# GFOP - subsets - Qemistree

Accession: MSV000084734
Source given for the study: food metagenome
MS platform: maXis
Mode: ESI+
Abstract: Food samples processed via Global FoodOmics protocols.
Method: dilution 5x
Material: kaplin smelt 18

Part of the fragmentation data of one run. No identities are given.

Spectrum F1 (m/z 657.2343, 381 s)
strong (>30%): 477.1718
medium (5-30%): 478.1745 479.1857 495.1777 496.1848

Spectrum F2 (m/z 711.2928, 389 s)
strong (>30%): 385.2740 386.2766
medium (5-30%): 131.0846 155.0101 173.0200 229.0499 247.0565
weak (<5%): 133.1020 145.1026 154.9793 184.0692 211.0384 234.9828 477.1678

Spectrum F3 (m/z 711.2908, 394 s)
strong (>30%): 155.0112 385.2739
medium (5-30%): 98.9852 145.1005 147.1160 173.0213 211.0361 229.0478 234.9756 247.0578 309.0117 386.2774
weak (<5%): 91.0566 95.0855 105.0681 107.0861 109.1031 117.0712 119.0856 120.0889 121.1014 129.0699 131.0841 133.1029 143.0865 169.1027 183.1185 185.1330 291.0031 311.2353 327.0345 383.0558 387.2852 401.0593 521.2641

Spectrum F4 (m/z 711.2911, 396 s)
strong (>30%): 155.0107 385.2740
medium (5-30%): 133.1003 145.1027 173.0233 229.0470 234.9781 291.0027 386.2767
weak (<5%): 91.0557 95.0852 98.9842 117.0713 119.0859 121.1014 131.0854 147.1166 155.0820 157.1026 159.1158 169.1033 184.0759 211.0376 247.0578 309.0136 311.2364 383.0448 387.2798 477.1726

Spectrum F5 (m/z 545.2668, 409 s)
strong (>30%): 184.0734
medium (5-30%): 104.1080 185.0775 505.2342 526.3261
weak (<5%): 86.0978 124.9996 181.0282 258.1094 483.2486

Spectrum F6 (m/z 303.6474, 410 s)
strong (>30%): 104.1076 184.0734 198.9680
medium (5-30%): 86.0982 91.0557 105.0712 112.9913 118.9206 124.9991 131.0020 136.9320 139.0312 149.0139 154.9416 162.9486 167.0412 172.9527 180.9581 185.0788 190.9614 192.9582 210.9671 216.9797 228.9777 240.0970 244.0296 258.0399 264.0588
weak (<5%): 93.0701 131.0850 145.1012 148.0367 163.0151 167.0244 181.0262 246.9890

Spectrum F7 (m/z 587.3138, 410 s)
strong (>30%): 104.1078 531.2485
medium (5-30%): 86.0977 146.9820 184.0737 367.1953 385.2747 503.1895 532.2511 550.3307 587.3136
weak (<5%): 240.0999 304.1488 368.2003 386.2795 407.2554 487.2242 504.1917 505.2012 521.1960 551.3320 557.7759 558.2791 568.3406

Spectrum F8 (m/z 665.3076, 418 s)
strong (>30%): 339.2901
medium (5-30%): 155.0098 184.0756 234.9783 340.2958 622.0296
weak (<5%): 98.9846 173.0200 211.0389 229.0463 247.0583 291.0021 305.1548 309.0138 341.2057 341.2957 401.0645 623.0289

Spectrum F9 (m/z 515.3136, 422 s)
strong (>30%): 104.1068 459.2491
medium (5-30%): 86.0977 146.9819 184.0733 313.2743 460.2524 478.3322 515.3112
weak (<5%): 163.0133 216.9849 313.2141 314.2737 415.2266 479.3319 485.7760 486.2807

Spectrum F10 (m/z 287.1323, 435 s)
strong (>30%): 287.1313
medium (5-30%): 97.9684 115.9784 119.0163 123.0115 128.9853 133.0280 133.9876 137.0287 141.0220 143.0848 146.9972 151.0423 152.0002 155.0372 163.0422 165.0093 167.0403 169.0533 181.0531 183.0347 185.0455 197.0512 203.0610 211.0635 213.0882 215.0608 217.0755 225.0787 255.0894
weak (<5%): 166.0156

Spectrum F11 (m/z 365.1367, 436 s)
strong (>30%): 131.0866 365.1385
medium (5-30%): 93.0711 105.0700 129.0705 146.0977 174.1318 186.1253 214.1532 287.1398 288.1974 314.2090

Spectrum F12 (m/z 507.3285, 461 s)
strong (>30%): 507.3293
medium (5-30%): 367.3248
weak (<5%): 368.3275

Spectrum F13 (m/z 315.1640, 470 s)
strong (>30%): 315.1631
medium (5-30%): 128.9866 155.0377 165.0082 185.0482 203.0592 225.0814
weak (<5%): 97.9661 105.0012 115.9792 123.0114 133.9870 146.9978 149.0625 151.0393 152.0021 167.0390 169.0522 180.0267 185.0882 195.0709 197.0488 198.0564 207.0685 213.0842 215.0587 216.0698 217.0753 221.0717 237.0829 241.1155 242.0823 243.0859 255.0887 259.0927 277.1136

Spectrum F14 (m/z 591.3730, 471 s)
strong (>30%): 315.1637 333.1744
medium (5-30%): 316.1665 334.1776
weak (<5%): 317.1708

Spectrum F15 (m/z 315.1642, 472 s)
strong (>30%): 315.1646
medium (5-30%): 110.9759 128.9862 155.0374
weak (<5%): 97.9709 105.0347 115.9784 123.0120 133.9866 137.0284 141.0204 149.0591 151.0430 159.0303 165.0067 166.0170 172.0416 185.0489 187.0648 195.0731 197.0478 203.0603 208.0653 209.0886 215.0558 216.0728 225.0835 237.0810 243.0905 277.1118 295.1220

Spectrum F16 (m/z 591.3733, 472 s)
strong (>30%): 315.1638 333.1744
medium (5-30%): 316.1676 334.1766
weak (<5%): 317.1668 335.1781

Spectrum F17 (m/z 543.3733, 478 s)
strong (>30%): 309.1752
medium (5-30%): 291.1627 310.1738 327.1854
weak (<5%): 368.3283

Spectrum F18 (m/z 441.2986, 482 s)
strong (>30%): 441.2973
weak (<5%): 367.2004

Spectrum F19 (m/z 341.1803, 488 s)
strong (>30%): 341.1796
medium (5-30%): 223.0654
weak (<5%): 97.9705 105.0035 111.9851 119.0158 121.1041 129.9913 137.0262 148.0059 155.0384 165.0215 169.0498 181.0531 183.0344 184.0425 189.0442 193.0529 195.0697 201.0431 202.0513 211.0656 224.0692 229.0755 240.0706 241.0751 242.0788 251.0968 254.0859 263.0908 269.1093 303.1294 303.2280

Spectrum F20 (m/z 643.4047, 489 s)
strong (>30%): 341.1793
medium (5-30%): 342.1830 359.1895
weak (<5%): 343.1853

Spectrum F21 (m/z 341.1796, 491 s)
strong (>30%): 341.1801
medium (5-30%): 184.0432 201.0459 211.0649 223.0656 241.0739
weak (<5%): 115.9771 129.9920 141.0242 148.0057 149.0098 163.0396 165.0211 179.0734 189.0403 205.0595 219.0543 235.0716 267.0884 269.1030 324.3632

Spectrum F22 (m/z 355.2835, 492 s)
strong (>30%): 355.2829
medium (5-30%): 317.1754 335.1915

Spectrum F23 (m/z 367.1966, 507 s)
strong (>30%): 367.1956
medium (5-30%): 267.0915 329.2429
weak (<5%): 105.0002 119.0868 123.0111 133.1029 147.1177 149.1334 161.1357 169.0578 175.0299 193.0360 197.0520 237.0810 250.0862 255.0933 289.1079

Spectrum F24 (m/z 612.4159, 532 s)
strong (>30%): 612.4154

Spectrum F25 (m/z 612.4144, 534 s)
strong (>30%): 612.4166
weak (<5%): 485.3772

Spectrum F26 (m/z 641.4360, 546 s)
strong (>30%): 641.4354

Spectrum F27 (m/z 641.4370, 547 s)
strong (>30%): 641.4370
weak (<5%): 640.4256

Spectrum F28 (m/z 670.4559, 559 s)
strong (>30%): 670.4575
medium (5-30%): 667.4138
weak (<5%): 184.0751 622.0306 668.4029

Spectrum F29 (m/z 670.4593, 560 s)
strong (>30%): 670.4565
medium (5-30%): 184.0753 667.4017
weak (<5%): 622.0330 668.4105

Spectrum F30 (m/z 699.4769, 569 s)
strong (>30%): 699.4785
medium (5-30%): 184.0751 339.2918

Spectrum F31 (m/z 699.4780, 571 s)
strong (>30%): 699.4782
medium (5-30%): 184.0710
weak (<5%): 266.2788 339.2334 339.2905

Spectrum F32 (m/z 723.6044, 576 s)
strong (>30%): 184.0741 723.6047
medium (5-30%): 587.5356
weak (<5%): 185.0718 339.2904

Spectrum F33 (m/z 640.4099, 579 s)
strong (>30%): 640.4093
medium (5-30%): 87.0465 617.4052 617.8982

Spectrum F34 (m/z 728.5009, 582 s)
strong (>30%): 184.0742 339.2927 728.4997
medium (5-30%): 125.0010 340.2934 390.2799 587.5391
weak (<5%): 149.1325 185.0750 265.2539 447.2988 588.5403 726.5109

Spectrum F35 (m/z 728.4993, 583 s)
strong (>30%): 184.0742 339.2902 728.4987
medium (5-30%): 340.2935 390.2760 587.5455
weak (<5%): 111.1162 125.0013 135.1201 151.1497 175.1314 185.0779 265.2529 292.3035 305.2838 391.2944 392.2936 563.3877 588.5446 589.5547 726.5211

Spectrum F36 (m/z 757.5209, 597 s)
strong (>30%): 184.0737 757.5192
medium (5-30%): 185.0755 755.4558
weak (<5%): 125.0009 339.2923 505.3364 563.3784 577.5193

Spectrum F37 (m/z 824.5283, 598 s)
strong (>30%): 184.0740
medium (5-30%): 683.5047 684.5086
weak (<5%): 185.0777 385.2758 685.5033

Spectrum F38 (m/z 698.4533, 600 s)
strong (>30%): 698.4518
medium (5-30%): 184.0741 339.2930 675.4481
weak (<5%): 109.1000 311.2600 675.9457 676.4467

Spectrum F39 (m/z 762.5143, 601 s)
strong (>30%): 184.0747 621.4893 622.4968
medium (5-30%): 185.0765 337.2745 577.5206 578.5278 579.5270 623.5035 759.5865
weak (<5%): 81.0699 93.0690 95.0866 117.0712 135.1223 137.1344 149.1314 186.0764 328.2657 329.2664 338.2784 339.2866 359.2590 575.4914 618.5546 759.0137 760.5963

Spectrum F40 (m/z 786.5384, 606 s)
strong (>30%): 184.0738 786.5409
medium (5-30%): 185.0780 603.5347
weak (<5%): 604.5400 605.5483 643.4697 784.4910
